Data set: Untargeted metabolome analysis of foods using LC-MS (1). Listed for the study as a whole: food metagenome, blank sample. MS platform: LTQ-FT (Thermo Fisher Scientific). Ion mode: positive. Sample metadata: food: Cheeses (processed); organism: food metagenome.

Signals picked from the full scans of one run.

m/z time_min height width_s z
690.519 37.52 2.3e5 7 -
499.753 37.59 3.1e5 7 2
799.422 37.59 2.9e5 17 1
1015.550 37.62 5.9e5 16 1
921.941 37.64 3.3e5 10 -
921.691 37.64 2.5e5 13 2
628.607 37.66 6.1e5 11 -
591.814 37.66 2.9e5 11 2
911.559 37.66 2.6e5 10 1
1020.551 37.69 6.8e5 11 1
628.356 37.69 4.5e5 11 2
503.087 37.69 3.3e5 11 -
502.886 37.69 3.2e5 8 -
845.355 37.69 3.0e5 11 1
503.287 37.69 2.8e5 8 -
881.501 37.71 3.4e5 11 2
500.255 37.73 3.5e5 10 -
585.794 37.73 3.1e5 11 2
640.296 37.76 2.5e5 11 1
610.357 37.78 2.9e5 11 1
571.291 37.81 5.7e5 14 2
787.422 37.81 2.9e5 11 1
652.403 37.83 1.2e6 11 1
451.253 37.83 1.2e6 10 2
1141.577 37.83 1.1e6 14 1
922.502 37.85 5.4e5 13 1
901.502 37.85 5.1e5 11 1
565.781 37.90 3.2e5 6 -
477.791 37.90 2.4e5 12 2
714.890 37.92 8.0e5 10 2
574.346 37.92 2.9e5 12 1
832.432 37.97 1.2e6 22 1
801.443 37.97 1.1e6 9 2
489.365 38.00 7.1e5 15 1
748.383 38.00 5.6e5 12 2
391.699 38.00 3.8e5 5 -
394.198 38.02 1.0e6 15 1
747.452 38.05 5.5e5 15 1
896.465 38.05 5.2e5 12 1
913.481 38.05 3.5e5 12 1
